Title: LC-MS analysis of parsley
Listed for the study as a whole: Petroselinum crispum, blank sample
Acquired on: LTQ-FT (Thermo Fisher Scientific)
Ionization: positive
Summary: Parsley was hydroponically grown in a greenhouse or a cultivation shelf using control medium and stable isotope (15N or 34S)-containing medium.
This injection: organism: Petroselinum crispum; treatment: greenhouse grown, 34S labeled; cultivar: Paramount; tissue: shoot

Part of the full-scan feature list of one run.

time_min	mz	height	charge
9.71	213.018	1.2e5	-
9.77	257.977	1.2e5	-
9.79	265.016	2.1e5	1
9.79	650.048	1.2e5	-
9.82	213.018	1.6e5	1
9.82	526.236	1.3e5	-
9.89	280.993	2.7e5	1
9.92	257.977	1.4e5	1
9.92	581.623	1.3e5	-
9.95	581.638	1.8e5	-
9.95	526.245	1.7e5	-
9.95	650.064	1.6e5	-
9.95	613.949	1.4e5	-
9.95	480.485	1.3e5	-
9.95	552.554	1.2e5	-
9.95	736.735	1.2e5	-
10.02	581.614	1.5e5	-
10.05	526.226	1.4e5	-
10.83	542.731	3.7e5	1
10.83	458.770	3.4e5	-
10.83	626.693	2.8e5	1
10.83	710.654	2.1e5	1
10.83	794.616	1.4e5	1
10.83	460.768	1.4e5	-
10.96	298.800	1.2e5	-
10.99	550.684	1.4e5	1
10.99	382.761	1.3e5	-
10.99	466.722	1.2e5	-
11.02	634.646	1.3e5	1
11.43	710.654	3.8e5	-
11.43	712.653	2.5e5	1
11.43	878.578	1.9e5	1
11.46	290.847	9.4e5	1
11.46	458.770	7.9e5	1
11.46	542.731	7.8e5	1
11.46	626.693	6.2e5	1
11.46	376.807	2.5e5	1
11.46	206.885	1.2e5	-
11.48	374.808	8.1e5	-
11.48	794.616	2.7e5	1
11.48	206.886	2.3e5	-
11.69	381.079	1.7e5	1
11.72	331.101	1.4e5	-
11.77	526.248	1.2e5	-
11.77	581.641	1.2e5	-
11.81	147.076	1.8e5	1
11.84	293.145	2.2e6	1
11.84	147.076	3.6e5	1
11.84	585.283	3.3e5	2
11.94	489.192	4.0e5	1
12.00	651.244	1.8e5	1
12.07	490.176	4.0e5	1
12.07	258.110	2.0e5	-
12.10	652.228	2.2e5	1
12.10	148.060	1.3e5	1
12.13	492.192	4.1e5	1
12.13	148.060	2.0e5	1
12.16	148.060	1.9e5	1
12.21	183.086	2.3e5	-
12.21	330.139	1.4e5	-
12.34	365.165	8.0e5	1
12.34	183.086	6.9e5	1
12.34	221.042	1.7e5	1
12.37	183.086	7.3e5	1
12.37	362.165	1.4e5	-
12.43	183.086	7.3e5	1
12.43	383.095	3.4e5	1
12.47	345.139	2.9e5	1
12.47	689.270	1.8e5	1
12.47	362.165	1.6e5	1
12.47	221.042	1.4e5	-
12.50	652.229	2.0e5	1
12.53	525.202	3.1e5	1
12.53	887.263	1.7e5	-
12.53	507.192	1.4e5	1
12.56	685.239	4.7e5	1
12.56	687.254	4.2e5	1
12.56	522.202	3.1e5	1
12.56	667.229	2.6e5	1
12.56	1047.301	1.9e5	1
12.56	649.218	1.2e5	1
12.59	543.132	5.0e5	1
12.59	325.113	4.6e5	1
12.62	885.247	1.3e5	1
12.66	657.244	1.6e5	1
12.69	353.084	1.3e5	1
12.88	503.208	1.3e5	1
12.93	255.097	1.3e5	1
12.96	343.123	2.3e5	-
12.99	685.239	1.4e5	1
13.02	286.092	1.4e6	1
13.06	325.112	2.6e6	1
13.06	649.218	5.8e5	1
13.06	487.166	3.3e5	1
13.06	343.123	3.3e5	-
13.06	505.176	1.3e5	1
13.08	458.187	5.6e5	1
13.08	667.229	1.6e5	1
13.12	381.079	1.2e6	1
13.15	360.150	1.1e6	1
13.15	490.177	1.6e5	1
13.15	342.139	1.5e5	-
13.21	522.203	2.3e5	1
13.28	723.195	2.7e5	1
13.30	702.266	2.9e5	1
13.30	1044.383	1.2e5	1
13.55	385.134	3.6e5	1
13.55	193.071	2.5e5	1
13.55	193.070	2.3e5	1
13.71	242.087	2.3e5	1
13.71	272.087	1.5e5	1
13.74	263.016	3.9e5	1
13.83	242.087	1.6e5	-
13.86	228.108	1.5e5	1
13.89	256.081	6.3e5	1
13.89	249.037	2.2e5	1
13.89	543.132	2.0e5	1
13.91	522.202	3.8e5	1
13.91	228.108	2.3e5	1
13.91	193.071	2.2e5	1
13.91	193.070	1.7e5	1
13.91	385.134	1.6e5	1
13.91	641.249	1.2e5	-
13.94	316.160	3.2e5	1
13.94	337.089	1.6e5	-
13.94	299.133	1.5e5	1
13.94	624.234	1.5e5	1
13.98	328.160	5.1e5	1
13.98	607.208	3.3e5	-
13.98	597.260	2.7e5	1
13.98	664.116	1.6e5	1
14.00	416.212	9.7e5	1
14.00	384.150	4.3e5	1
14.00	608.213	3.5e5	1
14.00	456.171	3.3e5	-
14.00	332.134	3.1e5	1
14.00	263.087	1.7e5	1
14.00	724.286	1.6e5	1
14.00	428.212	1.4e5	-
14.00	581.615	1.4e5	-
14.00	738.266	1.3e5	-
14.00	342.176	1.3e5	-
14.00	526.226	1.2e5	-
14.02	310.087	1.6e6	1
14.02	308.091	6.9e5	1
14.02	326.144	4.5e5	1
14.02	354.176	3.6e5	1
14.02	414.197	3.3e5	1
14.02	386.202	2.9e5	1
14.02	606.197	1.8e5	-
14.02	606.217	1.5e5	1
14.02	440.176	1.4e5	1
14.02	648.171	1.4e5	-
14.02	576.150	1.2e5	-
14.05	581.623	1.4e5	-
14.05	526.232	1.2e5	-
14.32	237.060	1.3e5	-
14.49	222.061	1.7e5	1
14.49	237.060	1.5e5	1
14.49	564.176	1.2e5	1
14.98	381.079	1.5e5	1
15.21	360.150	3.2e5	-
20.58	310.086	1.2e6	1
20.58	308.091	5.0e5	1
20.58	608.213	1.5e5	1
20.61	664.116	1.3e5	1
24.87	420.186	2.2e5	1
26.97	540.122	2.2e5	1
27.03	394.170	1.5e5	1
27.86	300.165	3.2e5	1
27.89	328.196	1.5e5	1
28.03	462.163	2.5e5	1
28.53	382.207	1.2e5	1
28.63	466.191	2.0e5	1
28.70	402.233	3.3e5	1
28.70	374.202	3.0e5	1
29.72	462.233	2.2e5	1
29.75	482.202	2.3e5	1
30.48	382.207	8.3e5	1
30.48	729.353	5.2e5	1
30.62	344.191	3.2e5	1
30.68	418.228	6.6e5	1
30.68	446.259	2.2e5	1
30.68	439.157	2.2e5	1
31.51	494.186	3.7e5	1
31.75	430.191	2.0e5	1
32.39	462.254	1.7e6	1
32.39	483.184	4.0e5	1
32.39	490.285	3.5e5	1
32.39	445.228	1.5e5	1
32.65	384.186	1.8e5	1
32.75	480.220	1.4e5	1
32.86	416.249	2.7e5	1
32.89	388.217	1.2e6	1
32.89	409.147	1.9e5	1
32.92	364.196	9.8e5	1
32.92	693.333	1.5e5	1
33.09	378.139	2.9e5	1
33.40	413.141	1.6e5	1
33.48	442.191	4.7e5	1
33.89	534.312	3.4e5	1
33.89	527.210	3.3e5	1
33.89	489.254	1.5e5	1
33.93	506.280	1.6e6	1
34.04	450.196	1.3e6	1
34.04	325.186	2.9e5	1
34.04	882.361	1.4e5	1
34.23	476.252	1.9e5	1
34.30	448.221	3.5e5	1
34.33	469.150	2.0e5	1
34.33	635.284	1.3e5	1
34.37	205.097	1.7e5	1
34.44	655.270	5.9e5	1
34.51	483.244	1.5e5	1
34.58	468.207	8.1e5	1
34.58	451.181	1.6e5	1
34.70	613.176	8.8e5	1
34.73	595.166	2.5e5	1
34.73	453.174	2.3e5	1
34.76	432.243	2.6e6	1
34.76	460.275	3.1e5	1
34.76	415.218	1.3e5	1
34.93	893.293	3.1e5	1
34.93	339.092	2.3e5	1
34.96	464.176	2.7e6	1
34.96	910.319	5.8e5	1
34.96	625.177	3.9e5	1
34.96	454.229	1.4e5	1
35.12	366.212	7.4e5	1
35.15	386.202	2.0e5	1
35.15	468.208	1.6e5	1
35.25	550.306	1.2e6	1
35.25	578.338	1.5e5	1
35.25	571.237	1.3e5	1
35.38	314.181	3.4e5	1
35.53	506.281	2.5e5	1
35.59	618.203	1.3e5	1
35.62	318.118	4.0e5	1
35.62	457.210	2.8e5	1
35.62	497.203	1.2e5	1
35.65	492.246	2.0e6	1
35.65	520.278	4.4e5	1
35.65	513.177	1.5e5	1
35.69	342.176	2.8e5	1
36.00	611.160	4.0e5	1
36.11	597.181	3.2e5	1
36.21	476.176	1.3e5	1
36.33	418.265	1.2e5	1
36.37	476.269	3.8e6	1
36.37	398.202	1.1e6	1
36.37	497.200	3.4e5	1
36.37	778.371	3.1e5	1
36.37	504.302	1.8e5	1
36.37	312.165	1.3e5	1
36.40	459.244	1.7e5	1
36.43	594.333	4.5e5	1
36.52	463.124	3.1e5	1
36.55	344.228	8.2e5	1
36.55	327.201	1.8e5	1
36.74	478.229	1.8e5	1
36.77	611.160	2.4e6	1
36.77	641.172	4.7e5	1
36.87	536.273	1.4e6	1
36.87	564.305	1.8e5	1
36.90	670.234	5.6e5	1
36.90	979.310	1.5e5	1
36.94	344.134	2.8e6	1
36.94	817.219	1.7e5	1
36.94	550.307	1.7e5	1
37.00	485.223	4.0e5	1
37.15	386.239	1.3e5	1
37.18	358.207	9.3e5	1
37.18	487.192	3.0e5	1
37.18	341.181	1.2e5	1
37.22	641.170	5.3e6	1
37.35	346.186	2.1e5	1
37.51	595.165	7.0e6	1
37.51	638.359	6.1e5	1
37.51	787.209	4.4e5	1
37.55	595.151	1.7e5	1
37.58	433.171	1.2e5	1
37.61	450.197	2.9e5	1
37.64	462.291	1.8e5	1
37.68	641.171	5.4e5	1
37.71	697.162	1.6e5	1
37.80	520.296	2.4e6	1
37.80	541.226	2.1e5	1
37.80	548.328	1.8e5	1
37.83	480.244	6.6e5	1
37.95	580.300	9.5e5	1
38.01	538.286	4.1e5	1
38.04	420.186	3.4e6	1
38.04	822.338	1.4e6	1
38.04	388.254	1.2e6	1
38.04	371.228	2.5e5	1
38.04	801.226	1.2e5	1
38.07	416.286	1.2e5	1
38.07	858.226	1.2e5	1
38.17	594.334	1.6e5	1
38.20	760.266	2.4e5	1
38.20	758.270	1.4e5	1
38.26	697.160	3.3e6	1
38.26	831.234	8.9e5	1
38.26	358.112	2.5e5	1
38.26	356.116	1.6e5	1
38.32	482.260	2.8e5	1
38.32	521.202	2.3e5	1
38.32	556.240	1.2e5	1
38.36	727.209	1.7e5	1
38.39	519.244	8.2e5	1
38.39	387.201	5.0e5	1
38.43	458.260	3.3e5	1
38.43	441.233	2.9e5	1
38.43	309.191	1.3e5	1
38.46	682.386	2.4e5	1
38.59	344.134	4.6e5	1
38.62	330.194	2.3e5	1
38.67	402.233	1.4e6	1
38.67	385.207	1.8e5	1
38.70	430.265	1.3e5	1
38.74	727.170	6.9e6	1
38.74	771.214	4.6e5	1
38.77	521.202	4.3e5	1
38.77	506.318	1.4e5	1
38.80	556.239	2.7e5	1
38.86	406.244	2.4e5	1
38.86	458.260	1.8e5	1
38.89	697.162	4.6e5	1
38.89	441.233	3.4e5	1
38.92	624.326	6.5e5	1
38.98	564.322	1.8e6	1
38.98	585.253	1.3e5	1
39.08	801.222	4.8e6	1
39.27	346.150	2.4e5	1
39.30	771.213	5.1e5	1
39.30	350.217	2.1e5	1
39.30	333.191	1.6e5	1
39.33	432.280	9.3e5	1
39.33	415.254	1.2e5	1
39.36	388.254	1.5e5	1
39.36	526.250	1.3e5	-
39.50	697.160	2.6e6	1
39.50	535.109	1.4e5	1
39.60	387.201	3.0e6	1
39.60	773.397	1.6e5	1
39.64	400.218	2.2e5	1
39.67	480.244	2.1e5	1
39.71	463.218	1.7e5	1
39.77	668.353	2.9e5	1
39.77	550.177	1.9e5	1
39.77	550.344	1.2e5	1
39.80	727.171	1.1e6	1
39.86	374.220	1.9e6	1
39.86	402.252	3.1e5	1
39.86	339.183	1.6e5	1
39.86	321.173	1.4e5	1
39.95	467.189	1.5e5	1
39.98	446.259	1.7e6	1
39.98	429.233	2.4e5	1
39.98	474.291	1.3e5	1
40.01	679.224	1.3e5	1
40.04	608.348	1.4e6	1
40.08	524.234	1.2e5	1
40.14	727.171	6.3e5	1
40.18	389.217	2.1e5	1
40.28	482.259	6.2e5	1
40.28	491.191	1.8e5	1
40.28	465.233	1.2e5	1
40.31	452.192	1.7e5	1
40.41	476.306	1.6e6	1
40.41	459.280	2.0e5	1
40.54	388.200	2.8e5	1
40.58	712.378	2.3e5	1
40.65	432.280	2.4e5	1
40.68	556.239	2.6e5	1
40.68	522.218	1.4e5	1
40.68	521.202	1.2e5	1
40.78	482.260	4.5e5	1
40.81	389.217	8.7e5	1
40.81	328.197	1.8e5	1
40.84	783.160	1.3e6	1
40.91	363.165	4.6e5	1
40.91	380.192	1.7e5	1
40.96	652.375	8.1e5	1
40.99	813.208	6.3e5	1
40.99	432.187	2.0e5	1
41.02	418.246	2.7e6	1
41.02	365.199	3.7e5	1
41.02	446.278	3.4e5	1
41.12	490.286	7.9e5	1
41.15	465.233	1.3e5	1
41.18	813.172	6.6e5	1
41.18	482.260	2.3e5	1
41.21	458.260	1.9e5	1
41.34	430.134	4.4e5	1
41.34	413.108	3.9e5	1
41.40	520.332	1.0e6	1
41.40	503.307	1.3e5	1
41.46	517.228	1.7e5	1
41.53	358.243	1.3e6	1
